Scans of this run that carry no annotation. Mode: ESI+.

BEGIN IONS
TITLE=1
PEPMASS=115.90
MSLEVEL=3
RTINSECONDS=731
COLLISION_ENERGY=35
69.9558 100
END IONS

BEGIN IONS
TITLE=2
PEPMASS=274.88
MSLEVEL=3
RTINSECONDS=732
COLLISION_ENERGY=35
159.9137 100
150.0683 9
END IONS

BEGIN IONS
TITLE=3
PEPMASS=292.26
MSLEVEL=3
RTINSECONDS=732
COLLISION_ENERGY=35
250.3100 100
275.2350 26
226.1677 19
212.0602 11
195.8765 9
274.2224 5
230.7570 4
END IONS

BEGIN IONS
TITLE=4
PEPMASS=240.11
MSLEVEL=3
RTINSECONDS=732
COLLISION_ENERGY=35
222.1044 100
129.0498 34
194.9956 5
END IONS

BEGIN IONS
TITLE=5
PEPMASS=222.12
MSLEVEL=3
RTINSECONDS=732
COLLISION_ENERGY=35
194.1638 100
177.1686 30
205.0762 12
192.9393 8
139.0881 6
END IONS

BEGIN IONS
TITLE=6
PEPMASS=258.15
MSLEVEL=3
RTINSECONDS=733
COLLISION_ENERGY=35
240.1790 100
128.7866 51
222.0684 41
194.9948 23
230.4445 13
142.7879 12
END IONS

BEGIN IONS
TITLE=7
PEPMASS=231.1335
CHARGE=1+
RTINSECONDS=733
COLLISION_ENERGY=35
115.9305 100
END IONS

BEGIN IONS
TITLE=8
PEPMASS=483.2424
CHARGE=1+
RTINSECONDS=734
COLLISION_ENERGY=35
354.3366 100
368.1449 93
355.2655 62
466.3068 46
425.0914 20
284.1803 17
440.2221 16
447.7202 12
439.2361 12
465.5298 12
302.3608 10
394.1866 8
426.3538 8
370.9913 8
288.1210 6
346.2738 6
467.3091 5
347.2070 5
421.1541 5
344.3620 5
272.3315 4
END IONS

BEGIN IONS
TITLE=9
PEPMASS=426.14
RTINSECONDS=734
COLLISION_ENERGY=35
311.2292 100
272.1384 13
389.9220 11
362.2766 7
312.9009 7
368.1504 7
205.2087 7
279.2141 6
296.1912 6
263.0065 5
280.1512 5
409.2223 5
294.2997 4
END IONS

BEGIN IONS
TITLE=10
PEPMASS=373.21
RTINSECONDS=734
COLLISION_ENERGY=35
258.1445 100
315.1828 10
355.3606 7
329.0404 5
END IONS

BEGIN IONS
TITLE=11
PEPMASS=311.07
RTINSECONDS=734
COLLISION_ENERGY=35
274.8453 100
195.9269 19
293.1894 11
292.3018 9
END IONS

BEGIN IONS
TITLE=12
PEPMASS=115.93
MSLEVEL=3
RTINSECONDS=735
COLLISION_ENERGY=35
70.0126 100
100.5733 5
END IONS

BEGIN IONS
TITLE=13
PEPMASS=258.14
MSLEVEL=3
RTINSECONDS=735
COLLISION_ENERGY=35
240.1751 100
129.0853 60
222.2785 59
83.8163 6
223.2338 6
241.3019 5
142.9191 5
END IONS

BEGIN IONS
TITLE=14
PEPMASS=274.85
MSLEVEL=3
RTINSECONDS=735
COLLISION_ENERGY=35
159.9724 100
96.2619 52
END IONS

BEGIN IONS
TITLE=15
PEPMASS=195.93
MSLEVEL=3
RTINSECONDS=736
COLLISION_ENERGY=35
160.1248 100
END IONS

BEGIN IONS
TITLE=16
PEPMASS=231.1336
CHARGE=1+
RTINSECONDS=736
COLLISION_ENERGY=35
115.9102 100
END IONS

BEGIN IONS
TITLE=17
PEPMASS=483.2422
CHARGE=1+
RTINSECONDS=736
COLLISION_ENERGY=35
368.1143 100
354.2096 93
265.1251 42
465.3788 19
262.9436 18
242.1132 14
243.2326 14
466.3689 12
439.3613 9
161.9878 9
423.3999 9
264.2283 8
425.2427 8
355.1616 7
391.2216 6
371.4056 6
351.3138 5
440.3851 4
410.1173 4
END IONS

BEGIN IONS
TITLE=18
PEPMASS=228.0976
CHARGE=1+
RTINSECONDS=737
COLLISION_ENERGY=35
210.0756 100
182.0235 79
156.0750 64
109.9480 6
END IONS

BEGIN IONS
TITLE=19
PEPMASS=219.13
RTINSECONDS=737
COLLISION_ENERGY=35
201.0401 100
129.0105 82
147.0037 14
202.1068 10
END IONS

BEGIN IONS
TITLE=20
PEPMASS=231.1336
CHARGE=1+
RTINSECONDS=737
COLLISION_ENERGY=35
215.0971 100
132.9849 61
116.0438 35
117.0440 31
214.0274 7
END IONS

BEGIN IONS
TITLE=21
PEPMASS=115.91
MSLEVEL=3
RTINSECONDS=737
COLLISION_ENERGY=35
69.8999 100
END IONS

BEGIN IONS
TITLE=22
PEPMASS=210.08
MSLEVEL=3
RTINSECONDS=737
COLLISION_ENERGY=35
182.0370 100
END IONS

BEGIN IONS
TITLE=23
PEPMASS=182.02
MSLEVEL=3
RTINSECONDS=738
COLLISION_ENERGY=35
109.8907 100
END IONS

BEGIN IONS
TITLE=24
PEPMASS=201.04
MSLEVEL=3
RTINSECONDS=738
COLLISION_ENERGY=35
129.1089 100
END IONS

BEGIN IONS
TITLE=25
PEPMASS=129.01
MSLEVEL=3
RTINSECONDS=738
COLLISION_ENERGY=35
83.8996 100
100.9589 12
110.9983 8
END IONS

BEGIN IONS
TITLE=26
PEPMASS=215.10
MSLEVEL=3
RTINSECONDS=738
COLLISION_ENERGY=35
71.9749 100
142.6234 21
169.0493 15
197.2784 12
187.1638 8
END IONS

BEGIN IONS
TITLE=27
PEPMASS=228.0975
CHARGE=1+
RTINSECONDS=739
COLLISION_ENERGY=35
209.9799 100
182.0445 73
156.0285 63
110.0154 5
END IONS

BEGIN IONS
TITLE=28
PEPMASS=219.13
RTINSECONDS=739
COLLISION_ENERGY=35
201.0416 100
129.0097 82
147.0901 15
202.1305 11
END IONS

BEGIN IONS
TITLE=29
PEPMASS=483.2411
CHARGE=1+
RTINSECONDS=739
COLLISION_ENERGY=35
354.3442 100
368.3489 52
265.0287 51
263.0984 39
466.3708 21
355.3993 20
366.3843 17
263.9698 16
272.2706 15
464.4707 14
378.3691 13
465.5311 12
224.9954 9
439.1076 8
376.4418 7
365.2832 7
254.2443 7
242.0975 6
311.1857 6
350.3510 5
437.0096 4
END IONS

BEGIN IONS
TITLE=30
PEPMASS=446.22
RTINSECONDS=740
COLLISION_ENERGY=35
429.3712 100
428.6786 36
346.2647 21
331.2316 19
226.1480 16
218.0476 9
219.2242 9
244.1604 8
309.2681 7
196.9312 7
299.0922 6
410.0513 6
327.2785 6
388.1147 5
272.3096 5
359.4096 5
330.1299 5
381.4055 5
318.3065 4
END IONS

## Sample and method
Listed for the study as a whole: food metagenome, blank sample
Mass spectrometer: LTQ-FT (Thermo Fisher Scientific)
Sample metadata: food: Cheese (Parmesan); organism: food metagenome
Study: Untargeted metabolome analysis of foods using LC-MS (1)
